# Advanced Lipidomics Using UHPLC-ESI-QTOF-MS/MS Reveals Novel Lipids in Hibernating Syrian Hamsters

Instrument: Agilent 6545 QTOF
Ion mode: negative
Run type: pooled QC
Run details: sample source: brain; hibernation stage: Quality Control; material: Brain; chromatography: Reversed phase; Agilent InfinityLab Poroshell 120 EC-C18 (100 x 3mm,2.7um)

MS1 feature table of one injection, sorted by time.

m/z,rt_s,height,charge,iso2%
427.159,145,7.8e2,-,-
412.211,145,3.5e3,1,-
545.210,145,2.5e3,-,-
431.218,145,1.2e3,1,-
385.190,145,1.1e3,-,-
434.233,145,9.1e2,-,-
526.293,146,1.1e3,1,-
392.245,146,7.6e2,-,-
339.248,146,9.8e2,-,-
328.982,147,7.6e2,-,-
313.237,147,7.6e2,-,-
241.217,149,6.1e3,-,-
217.003,149,2.8e3,-,-
200.892,150,1.1e3,-,-
387.025,150,1.1e3,-,-
452.277,150,4.3e3,1,-
366.301,150,1.5e3,1,-
169.972,150,7.7e2,-,-
347.011,151,1.3e3,-,-
473.282,151,1.1e3,-,-
534.281,151,8.8e2,-,-
356.280,151,3.0e3,1,-
446.963,151,9.2e2,-,-
361.259,152,4.6e3,1,-
1006.009,152,1.3e3,-,-
349.274,152,1.2e3,1,-
449.267,152,2.9e3,1,-
146.966,153,1.2e3,-,-
178.944,153,1.1e3,-,-
628.361,153,7.7e2,-,-
713.246,154,8.8e2,-,-
609.179,154,7.7e2,-,-
369.242,155,2.9e3,1,-
631.245,155,2.2e3,1,-
439.207,155,1.4e3,1,-
361.192,155,1.3e3,-,-
521.210,155,1.3e3,-,-
407.217,155,1.1e3,-,-
543.224,155,8.4e2,-,-
461.223,155,8.0e2,-,-
515.304,155,7.9e2,-,-
1224.233,155,5.4e3,1,16
580.360,155,4.9e3,1,8
711.457,155,4.6e3,1,17
411.230,155,4.6e3,1,-
549.241,155,4.3e3,1,-
529.401,155,3.6e3,1,12
388.211,155,3.3e3,1,-
325.214,155,2.6e3,1,-
793.461,155,2.2e3,1,-
285.221,155,1.9e3,1,-
711.522,155,1.9e3,1,36
423.191,155,1.9e3,-,-
387.215,155,1.8e3,-,-
642.485,155,1.8e3,1,-
231.211,155,1.7e3,1,-
505.194,155,1.2e3,1,-
303.800,155,1.1e3,-,-
875.463,155,9.3e2,1,-
368.246,155,9.0e2,-,-
399.220,155,8.2e2,-,-
833.450,155,7.8e2,-,-
880.568,156,2.5e3,1,15
480.312,156,2.0e3,1,-
962.571,156,1.3e3,1,-
723.541,156,1.3e3,1,-
410.234,156,1.2e3,-,-
391.223,156,1.2e3,-,-
592.301,156,1.2e3,-,-
709.526,156,1.1e3,1,-
530.301,156,8.8e2,-,-
557.321,156,8.4e2,1,-
491.239,156,2.0e3,1,46
502.293,156,1.5e3,1,-
1049.677,156,9.8e2,1,-
413.328,156,8.9e2,-,-
718.351,157,3.0e3,1,-
800.354,157,1.2e3,1,-
674.304,157,9.3e2,1,-
555.231,157,7.9e2,-,-
557.299,158,8.8e2,-,-
526.293,159,4.3e3,1,-
608.296,159,8.6e2,-,-
599.319,160,9.3e2,-,-
227.201,160,6.0e3,1,-
361.236,160,5.0e3,1,-
377.216,160,1.7e3,1,72
321.244,160,1.5e3,-,-
395.239,160,7.8e2,-,-
443.240,161,1.7e3,1,-
525.242,161,9.3e2,-,-
534.281,161,6.1e3,1,6
560.295,161,2.9e3,1,-
410.326,161,8.1e2,-,-
557.256,161,7.8e2,-,-
616.283,162,3.3e3,1,-
479.321,162,2.0e3,-,-
642.297,162,1.6e3,-,-
698.286,162,1.5e3,1,-
299.258,162,1.4e3,1,-
780.290,162,9.0e2,-,-
638.265,162,8.7e2,1,-
430.296,163,4.5e3,1,11
291.232,163,1.2e3,1,-
524.298,163,8.1e2,1,-
514.324,164,1.1e3,-,-
206.936,164,1.0e3,-,-
528.309,165,5.3e3,1,8
1006.009,165,1.5e3,-,-
180.940,165,1.2e3,-,-
610.313,165,8.1e2,1,-
744.367,166,3.2e3,1,11
111.004,166,2.7e3,-,-
517.254,166,1.9e3,1,-
506.323,166,1.2e3,-,-
826.370,167,1.6e3,1,-
606.356,167,1.4e3,1,-
407.257,167,1.4e3,-,-
502.293,167,1.3e3,-,-
663.250,167,1.0e3,-,-
618.317,167,9.0e2,-,-
346.274,167,3.1e3,1,-
360.254,167,8.3e2,-,-
382.296,168,5.1e3,1,-
151.995,168,2.2e3,-,-
594.341,168,1.2e3,1,-
370.297,168,8.7e2,-,-
305.248,169,5.8e3,1,-
630.377,169,9.8e2,1,-
469.021,170,8.0e2,-,-
681.323,171,1.3e3,1,-
461.291,171,2.8e3,-,-
576.270,171,9.7e2,-,-
226.163,171,9.7e2,-,-
746.284,171,8.1e2,-,-
724.302,172,2.8e3,1,-
664.281,172,1.4e3,1,-
500.275,172,1.2e3,1,-
957.594,172,8.9e2,-,-
563.271,172,7.7e2,-,-
642.299,172,6.0e3,1,7
806.304,172,1.7e3,1,-
586.290,172,1.6e3,1,-
598.251,172,9.4e2,-,-
668.293,172,8.5e2,-,-
680.254,172,8.3e2,-,-
710.287,174,8.2e2,-,-
546.280,174,2.5e3,1,-
692.315,174,1.3e3,1,-
628.284,174,1.2e3,-,-
433.272,175,3.6e3,1,-
411.251,175,3.3e3,1,-
610.312,175,2.3e3,1,-
427.231,175,1.3e3,1,76
655.421,175,8.8e2,-,-
341.305,175,2.0e3,1,-
493.254,175,1.2e3,1,-
575.256,175,8.8e2,-,-
469.027,176,8.8e2,-,-
551.342,176,7.7e2,-,-
437.290,177,3.7e3,1,-
116.972,177,1.0e3,-,-
387.274,177,1.0e3,-,-
364.959,177,8.2e2,-,-
309.222,177,9.7e2,-,-
437.246,177,9.2e2,-,-
375.274,178,9.5e2,-,-
433.319,179,7.9e2,-,-
403.230,180,9.0e2,-,-
469.022,180,8.9e2,-,-
387.251,180,2.7e3,1,-
469.255,180,1.1e3,-,-
511.016,181,9.8e2,-,-
401.239,182,8.0e2,-,-
285.221,182,1.0e3,-,-
568.362,182,9.0e2,-,-
342.247,183,1.3e3,-,-
407.316,183,9.1e2,-,-
518.287,184,2.9e3,1,-
600.289,184,1.5e3,-,-
305.215,184,2.5e3,1,-
459.231,184,1.5e3,-,-
295.225,184,1.1e3,-,-
393.267,184,1.1e3,-,-
365.236,184,9.6e2,-,-
623.236,184,9.5e2,-,-
358.251,184,7.9e2,-,-
501.242,185,5.6e3,1,7
533.455,185,4.7e3,1,7
1176.233,185,3.9e3,1,9
615.458,185,3.3e3,1,12
697.461,185,2.3e3,1,-
663.522,185,2.2e3,1,19
351.220,185,1.9e3,-,-
340.208,185,1.9e3,1,-
779.463,185,1.8e3,1,-
363.230,185,1.7e3,1,-
377.228,185,1.6e3,1,-
675.541,185,1.4e3,1,-
594.485,185,1.0e3,-,-
861.466,185,1.0e3,1,-
504.309,185,9.3e2,-,-
313.191,185,8.6e2,-,-
457.193,185,8.4e2,-,-
413.223,185,7.9e2,-,-
583.245,185,3.8e3,1,-
481.400,185,2.5e3,1,-
661.526,185,1.6e3,1,-
541.234,185,1.3e3,1,56
321.241,185,1.2e3,1,-
254.080,185,8.4e2,-,-
445.233,185,7.6e2,-,-
495.225,185,7.6e2,-,-
665.246,186,1.5e3,1,-
571.494,186,1.1e3,1,-
707.237,186,9.0e2,1,-
375.275,187,3.2e3,1,-
413.291,188,1.6e3,1,-
143.991,188,1.4e3,-,-
293.248,189,2.5e3,-,-
305.022,189,1.4e3,-,-
387.251,190,1.6e3,-,-
554.514,190,9.7e2,-,-
170.969,190,7.9e2,-,-
593.020,190,9.5e2,-,-
429.013,190,9.1e2,-,-
169.973,190,8.3e2,-,-
298.275,191,1.9e3,1,-
188.960,191,8.1e2,-,-
451.282,192,3.6e3,1,8
708.308,192,1.7e3,1,-
790.311,192,1.1e3,1,-
570.295,192,9.9e2,-,-
544.301,193,5.7e3,1,6
626.304,193,3.7e3,1,-
347.011,193,1.5e3,-,-
648.286,193,8.6e2,1,-
580.531,194,1.0e3,1,-
290.248,194,1.8e3,-,-
582.377,195,2.0e3,1,-
281.792,195,1.5e3,-,-
485.247,196,2.5e3,-,-
687.541,196,2.1e3,-,-
279.550,196,2.0e3,-,-
620.501,196,1.5e3,1,-
341.269,196,1.2e3,1,-
391.252,196,1.1e3,1,73
733.251,196,9.1e2,-,-
481.324,196,7.8e2,-,-
507.417,196,3.8e3,1,11
689.538,196,3.8e3,1,22
366.226,196,2.9e3,-,-
701.557,196,2.8e3,-,-
691.262,196,1.6e3,1,-
913.495,196,1.4e3,1,26
419.284,196,1.2e3,1,88
421.208,196,1.0e3,-,-
649.252,196,8.6e2,1,65
871.487,196,8.5e2,-,-
493.319,196,8.4e2,-,-
381.174,196,8.0e2,-,-
587.195,196,7.9e2,-,-
1202.249,197,5.2e3,1,11
749.492,197,5.1e3,1,17
609.260,197,4.2e3,1,-
389.245,197,3.2e3,1,-
831.495,197,2.9e3,1,17
377.236,197,2.9e3,1,-
347.257,197,2.4e3,1,-
403.245,197,2.3e3,1,-
567.250,197,1.8e3,1,51
321.240,197,1.4e3,-,-
282.158,197,1.4e3,-,-
471.249,197,1.4e3,1,-
971.726,197,1.1e3,1,-
789.484,197,1.1e3,1,-
365.231,197,1.1e3,-,-
521.241,197,9.9e2,-,-
1053.728,197,9.7e2,1,-
707.481,197,9.6e2,1,-
483.209,197,9.3e2,-,-
491.323,197,9.1e2,-,-
401.207,197,8.7e2,-,-
955.485,197,8.4e2,-,-
487.245,197,8.3e2,-,-
280.236,197,8.3e2,-,-
889.723,197,7.9e2,1,-
448.230,197,7.6e2,-,-
553.251,197,1.5e3,1,-
439.238,197,1.2e3,1,-
688.544,197,1.1e3,-,-
702.560,198,1.4e3,-,-
463.324,198,8.3e2,-,-
461.228,198,8.0e2,-,-
635.502,198,2.2e3,1,-
717.504,198,1.2e3,1,-
416.242,199,1.1e3,-,-
799.507,199,7.8e2,1,-
1252.265,199,7.7e2,-,-
429.247,199,3.0e3,1,74
495.270,199,2.8e3,1,-
659.275,199,1.2e3,1,-
439.260,199,1.2e3,-,-
367.238,199,9.5e2,-,-
577.272,200,1.7e3,1,-
656.562,200,1.5e3,1,-
562.312,201,1.6e3,1,-
282.956,201,1.1e3,-,-
644.315,201,1.1e3,-,-
324.290,202,4.6e3,1,-
360.267,202,9.3e2,-,-
102.974,203,9.2e2,-,-
611.525,204,3.6e3,1,-
397.273,204,1.7e3,-,-
423.270,204,1.3e3,-,-
395.278,204,1.3e3,-,-
365.247,204,6.0e3,1,38
375.272,204,2.9e3,1,45
613.540,204,2.5e3,1,-
585.509,204,2.4e3,1,-
441.279,204,1.4e3,1,-
439.306,204,1.3e3,-,-
146.966,205,1.8e3,-,-
434.327,205,5.9e3,1,-
316.264,205,4.5e3,1,-
374.306,205,1.0e3,-,-
172.997,205,9.8e2,-,-
463.305,206,2.3e3,-,-
228.938,206,1.5e3,-,-
464.310,206,1.3e3,-,-
530.324,206,1.1e3,1,-
664.380,207,4.1e3,1,10
152.992,207,3.9e3,-,-
828.386,207,1.2e3,1,-
746.383,207,2.5e3,1,-
519.279,207,1.1e3,-,-
468.280,207,1.0e3,-,-
319.263,208,3.8e3,1,-
670.330,208,9.8e2,-,-
471.333,208,2.2e3,1,-
588.328,208,1.6e3,1,-
1006.009,209,1.2e3,1,-
110.007,209,1.2e3,-,-
450.297,209,1.0e3,-,-
149.978,210,2.1e3,-,-
471.276,211,1.6e3,-,-
297.279,211,9.3e2,-,-
422.274,212,3.7e3,-,-
441.278,212,2.1e3,1,-
312.172,212,1.6e3,-,-
748.300,212,1.2e3,1,-
578.285,212,1.0e3,1,-
687.539,212,9.3e2,-,-
329.269,212,8.1e2,-,-
305.215,212,5.4e3,1,-
413.234,212,5.4e3,1,-
726.318,212,4.6e3,1,11
808.321,212,3.2e3,1,10
396.280,212,2.5e3,-,-
667.533,212,2.4e3,1,-
374.276,212,2.4e3,-,-
707.545,212,2.3e3,1,-
666.297,212,2.2e3,1,-
466.309,212,2.0e3,-,-
588.308,212,1.8e3,1,-
961.625,212,1.8e3,1,-
502.291,212,1.4e3,1,-
983.607,212,1.4e3,1,-
659.546,212,1.1e3,1,-
600.266,212,8.7e2,-,-
932.311,212,8.1e2,-,-
682.271,212,8.1e2,-,-
872.289,212,8.0e2,-,-
585.509,213,6.2e3,1,-
395.279,213,5.3e3,-,-
599.525,213,4.8e3,1,9
613.540,213,4.3e3,1,13
391.232,213,4.2e3,1,11
409.242,213,3.6e3,1,38
293.177,213,2.7e3,1,-
319.231,213,2.6e3,1,-
394.281,213,1.4e3,-,-
449.257,213,1.4e3,-,-
351.251,213,1.2e3,-,-
890.324,213,1.1e3,1,-
469.300,213,1.0e3,-,-
531.268,213,9.9e2,-,-
421.278,213,9.9e2,-,-
626.268,213,9.0e2,-,-
688.267,213,8.8e2,-,-
670.311,213,8.8e2,1,-
584.294,213,8.1e2,-,-
996.010,213,5.0e3,-,-
608.393,213,3.1e3,1,-
355.267,213,1.8e3,-,-
265.147,213,1.5e3,-,-
459.237,213,1.4e3,-,-
469.026,213,1.1e3,-,-
660.288,213,7.9e2,-,-
440.285,214,1.0e3,-,-
